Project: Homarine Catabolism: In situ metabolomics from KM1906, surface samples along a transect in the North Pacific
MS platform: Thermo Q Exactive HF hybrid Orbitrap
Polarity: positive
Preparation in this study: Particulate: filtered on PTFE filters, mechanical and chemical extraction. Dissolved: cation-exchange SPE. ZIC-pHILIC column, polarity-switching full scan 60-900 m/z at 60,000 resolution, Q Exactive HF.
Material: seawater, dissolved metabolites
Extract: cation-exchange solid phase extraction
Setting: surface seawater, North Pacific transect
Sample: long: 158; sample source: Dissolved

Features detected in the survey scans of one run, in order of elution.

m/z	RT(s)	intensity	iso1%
110.072	6	6.2e4	-
126.092	6	5.9e4	-
112.062	7	8.4e4	-
136.076	7	6.4e4	-
110.061	7	5.7e4	-
227.408	7	4.1e4	-
150.128	7	4.0e4	-
367.094	8	8.4e4	-
112.112	8	4.3e4	-
112.089	8	3.5e4	-
248.164	8	3.3e4	-
69.045	9	4.5e4	-
329.280	9	3.5e4	-
96.056	9	3.4e4	-
84.056	9	3.2e4	-
95.069	9	3.1e4	-
170.154	9	2.2e4	-
358.201	10	8.1e4	-
312.230	10	7.6e4	-
408.146	10	5.9e4	-
354.099	10	4.8e4	-
208.191	10	4.2e4	-
117.066	10	2.1e4	-
286.213	11	3.5e4	-
144.081	11	3.4e4	-
285.201	12	7.6e4	-
130.065	12	5.3e4	-
134.097	12	3.4e4	-
185.117	12	2.1e4	-
172.097	12	1.9e4	-
324.217	13	3.5e4	-
289.249	13	3.2e4	-
382.130	13	2.5e4	-
147.102	13	2.5e4	-
323.270	13	2.0e4	-
537.167	13	1.9e4	-
230.065	13	1.5e4	-
158.097	14	3.7e4	-
227.405	14	2.9e4	-
521.359	14	6.6e4	-
358.234	14	3.4e4	-
127.123	14	2.3e4	-
82.066	14	1.9e4	-
399.395	15	2.1e4	-
141.114	16	7.6e4	-
195.088	16	3.7e4	-
120.056	16	2.4e4	-
318.300	16	2.2e4	-
297.041	16	2.1e4	-
209.154	16	1.7e4	-
235.081	17	2.7e4	-
186.953	17	2.4e4	-
210.029	17	1.7e4	-
148.039	17	1.6e4	-
182.118	17	1.6e4	-
286.117	18	7.4e4	-
129.091	18	2.8e4	-
478.866	18	2.1e4	-
377.244	18	1.9e4	-
164.107	18	1.9e4	-
342.108	19	6.1e4	-
84.058	19	2.5e4	-
124.076	19	1.7e4	-
240.171	20	2.0e4	-
325.081	20	1.5e4	-
431.385	20	1.5e4	-
107.061	21	2.2e4	-
196.081	21	2.1e4	-
708.513	22	4.8e4	51
187.127	22	3.2e4	-
302.306	22	2.1e4	-
60.058	22	1.8e4	-
249.185	22	1.5e4	-
475.298	23	2.2e4	-
359.205	23	2.0e4	-
243.207	23	2.0e4	-
246.243	23	1.7e4	-
123.056	23	1.7e4	-
208.935	23	1.7e4	-
274.131	23	1.6e4	-
306.181	23	1.6e4	-
230.916	23	1.5e4	-
126.066	23	1.5e4	-
227.404	24	2.5e4	-
251.223	24	2.0e4	-
194.998	24	1.8e4	-
552.872	24	1.7e4	-
452.295	24	1.6e4	-
255.075	25	2.3e4	-
239.128	25	2.1e4	-
183.102	25	1.7e4	-
355.369	26	1.5e4	-
139.988	27	4.1e4	-
416.374	27	1.9e4	-
198.149	27	1.6e4	-
288.113	28	3.5e4	-
208.170	28	2.5e4	-
425.267	28	1.7e4	-
166.050	28	1.7e4	-
116.053	28	2.4e4	-
493.328	28	2.0e4	-
227.400	28	2.0e4	-
182.027	28	1.7e4	-
371.327	28	1.6e4	-
536.166	29	3.1e4	-
356.280	29	2.3e4	-
130.123	29	1.6e4	-
316.285	29	1.6e4	-
227.201	30	1.8e4	-
181.015	30	1.8e4	-
141.983	30	1.6e4	-
141.114	31	6.6e4	-
184.038	31	1.8e4	-
268.155	31	1.6e4	-
314.148	32	2.3e4	-
117.091	32	1.8e4	-
213.065	32	1.5e4	-
106.053	33	2.9e4	-
428.276	33	2.6e4	-
133.064	33	1.6e4	-
537.167	35	1.5e4	-
131.163	36	2.4e4	-
146.980	37	6.4e4	-
108.081	37	5.6e4	-
338.056	37	2.7e4	-
98.061	37	1.6e4	-
209.013	37	1.5e4	-
227.396	38	1.9e4	-
168.946	39	2.8e4	-
71.050	39	2.2e4	-
78.956	39	1.7e4	-
112.112	40	1.9e4	-
113.071	40	1.7e4	-
182.118	40	1.5e4	-
212.033	41	3.6e4	-
166.975	41	2.0e4	-
157.097	41	1.9e4	-
420.333	41	1.6e4	-
191.111	45	1.7e4	-
225.135	47	2.4e4	-
249.185	47	1.7e4	-
394.353	47	1.5e4	-
199.049	48	2.2e4	-
227.391	48	1.9e4	-
97.992	48	1.8e4	-
422.869	48	1.6e4	-
383.114	49	2.0e4	-
154.086	50	1.5e4	-
261.144	51	1.5e4	-
141.114	52	7.7e4	-
218.212	52	2.0e4	-
537.167	52	1.5e4	-
239.128	53	1.6e4	-
100.051	53	1.4e4	-
133.064	54	1.7e4	-
399.395	54	1.6e4	-
86.084	54	1.5e4	-
262.144	55	2.1e4	-
213.065	55	1.5e4	-
318.028	55	3.0e4	-
126.066	55	1.7e4	-
104.107	55	1.5e4	-
264.160	55	1.5e4	-
104.037	57	1.6e4	-
65.027	58	1.6e4	-
255.075	60	1.6e4	-
188.128	61	1.6e4	-
399.891	62	1.8e4	-
226.211	62	1.6e4	-
123.081	62	1.6e4	-
227.385	63	1.8e4	-
199.144	63	1.5e4	-
306.181	63	1.5e4	-
208.181	64	1.5e4	-
322.910	65	1.8e4	-
165.139	65	1.8e4	-
170.154	65	1.7e4	-
60.058	65	1.6e4	-
400.888	66	6.6e4	-
302.306	66	1.7e4	-
171.102	66	1.6e4	-
288.253	66	1.5e4	-
419.992	67	1.6e4	-
230.175	67	1.5e4	-
318.301	68	1.8e4	-
208.170	70	1.9e4	-
256.059	71	2.7e4	-
227.201	72	1.7e4	-
313.176	72	2.5e4	-
193.095	72	2.4e4	-
197.154	72	1.6e4	-
355.369	73	2.1e4	-
117.139	73	1.5e4	-
112.112	73	1.5e4	-
312.041	74	2.5e4	-
382.877	74	2.0e4	-
182.118	74	1.6e4	-
156.102	74	1.6e4	-
156.991	75	2.1e4	-
198.149	76	1.5e4	-
104.037	78	1.6e4	-
151.097	79	2.4e4	-
138.091	79	1.7e4	-
367.332	79	1.5e4	-
73.040	80	1.5e4	-
422.870	82	1.7e4	-
399.109	83	2.9e4	-
126.075	83	1.9e4	-
93.070	83	1.8e4	-
154.086	84	1.9e4	-
425.267	84	1.5e4	-
630.194	85	1.7e4	-
335.011	86	7.9e4	-
554.177	86	5.2e4	58
702.214	86	4.0e4	51
391.074	86	3.6e4	-
776.233	86	2.6e4	47
629.196	86	2.5e4	-
243.055	86	2.3e4	-
381.384	86	1.7e4	-
416.374	86	1.7e4	-
552.872	86	1.6e4	-
270.038	86	1.6e4	-
628.196	87	3.8e4	-
532.440	87	2.7e4	-
339.088	87	2.3e4	-
371.101	87	2.1e4	-
463.131	87	2.0e4	-
384.146	87	1.7e4	-
227.379	87	1.7e4	-
218.212	87	1.6e4	-
424.264	88	3.7e4	-
480.158	88	3.3e4	40
389.112	88	3.1e4	-
223.064	88	3.1e4	-
157.170	88	2.8e4	-
560.471	88	2.7e4	-
297.082	88	2.0e4	-
278.212	88	1.8e4	-
420.332	88	1.7e4	-
437.346	88	1.7e4	-
213.114	88	1.5e4	-
251.991	88	4.0e4	-
256.166	88	2.2e4	-
464.374	88	1.9e4	-
334.310	88	1.7e4	-
141.983	88	1.6e4	-
230.065	88	1.5e4	-
234.185	89	2.9e4	-
319.139	90	4.5e4	-
354.051	90	3.2e4	-
165.139	90	1.7e4	-
120.056	90	1.6e4	-
364.197	91	5.6e4	-
473.265	91	3.6e4	-
488.301	91	2.5e4	-
268.155	91	2.4e4	-
264.144	92	7.9e4	-
150.027	92	3.6e4	-
277.129	92	2.6e4	-
294.155	92	2.1e4	-
401.887	92	1.7e4	-
123.056	92	1.7e4	-
119.086	93	4.3e4	-
292.223	93	4.1e4	-
71.050	93	1.9e4	-
209.013	93	1.5e4	-
177.055	94	8.6e4	-
294.952	94	7.6e4	-
335.978	94	4.7e4	-
322.186	94	4.0e4	-
227.103	94	2.6e4	-
234.170	94	2.6e4	-
266.160	94	2.6e4	-
308.207	94	2.4e4	-
328.223	94	2.1e4	-
127.112	94	1.8e4	-
343.154	94	1.8e4	-
280.176	95	4.6e4	-
354.099	95	4.3e4	-
267.196	95	3.4e4	-
284.222	95	2.7e4	-
293.196	95	2.1e4	-
225.185	95	1.9e4	-
104.107	95	1.8e4	-
77.039	96	4.2e4	-
233.175	96	3.3e4	-
178.986	96	2.7e4	-
279.180	96	2.2e4	-
171.138	97	7.5e4	-
250.165	97	5.3e4	-
213.149	97	4.2e4	-
286.202	97	3.2e4	-
250.201	97	3.2e4	-
314.233	97	2.8e4	-
236.149	97	2.4e4	-
254.139	97	2.2e4	-
396.395	97	2.1e4	-
680.481	97	2.1e4	-
282.170	97	2.0e4	-
302.196	97	1.8e4	-
195.138	98	8.4e4	-
272.143	98	8.0e4	-
157.123	98	7.0e4	-
285.189	98	6.9e4	-
287.179	98	5.4e4	-
316.189	98	4.7e4	-
229.073	98	4.6e4	-
296.207	98	3.6e4	-
192.123	98	3.6e4	-
232.155	98	3.5e4	-
193.002	98	3.4e4	-
469.939	98	3.0e4	-
310.223	98	2.6e4	-
223.169	98	2.4e4	-
294.191	98	2.4e4	-
251.164	98	2.0e4	-
312.253	98	1.7e4	-
185.118	99	8.8e4	-
197.154	99	5.7e4	-
185.154	99	4.8e4	-
391.961	99	4.7e4	-
165.091	99	4.7e4	-
93.041	99	4.4e4	-
153.128	99	3.9e4	-
140.011	99	3.3e4	-
288.290	99	3.0e4	-
219.159	99	2.4e4	-
199.097	99	2.3e4	-
246.134	99	2.2e4	-
167.143	99	2.0e4	-
272.222	99	1.9e4	-
179.143	99	1.8e4	-
168.110	99	1.7e4	-
216.095	100	7.5e4	-
98.985	100	7.4e4	-
280.212	100	7.1e4	-
216.160	100	6.7e4	-
123.081	100	6.5e4	-
244.155	100	4.3e4	-
261.110	100	4.1e4	-
396.917	100	3.9e4	-
221.154	100	3.6e4	-
326.254	100	3.6e4	-
240.181	100	3.0e4	-
256.191	100	2.7e4	-
135.081	100	2.6e4	-
270.207	100	1.9e4	-
125.096	101	8.0e4	-
250.051	101	7.3e4	-
177.149	101	6.4e4	-
172.170	101	6.2e4	-
225.149	101	5.7e4	-
211.133	101	5.6e4	-
313.996	101	5.6e4	-
266.196	101	4.6e4	-
309.227	101	4.0e4	-
235.170	101	3.2e4	-
288.181	101	2.9e4	-
175.097	101	2.7e4	-
255.102	101	2.6e4	-
151.076	101	2.5e4	-
229.144	101	2.1e4	-
252.217	101	8.3e4	-
155.070	101	7.2e4	-
261.121	101	7.1e4	-
178.123	101	6.4e4	-
362.170	101	6.1e4	-
228.160	101	4.4e4	-
216.123	101	4.3e4	-
258.207	101	3.7e4	-
193.123	101	2.9e4	-
147.117	101	2.4e4	-
360.181	101	2.0e4	-
111.081	102	8.4e4	-
183.138	102	8.3e4	-
177.112	102	7.9e4	-
91.042	102	6.9e4	-
199.170	102	4.8e4	-
288.217	102	4.3e4	-
147.102	102	4.2e4	-
142.004	102	3.6e4	-
157.086	102	3.5e4	-
260.186	102	3.5e4	-
258.170	102	3.4e4	-
179.107	102	3.4e4	-
237.149	102	3.1e4	-
206.140	102	3.0e4	-
474.894	102	2.9e4	-
194.139	102	2.8e4	-
200.128	103	7.8e4	-
233.079	103	7.4e4	-
145.122	103	6.4e4	-
111.044	103	5.4e4	-
232.191	103	4.1e4	-
215.164	103	3.1e4	-
151.097	103	3.0e4	-
192.168	103	2.8e4	-
264.160	103	2.8e4	-
242.175	103	2.7e4	-
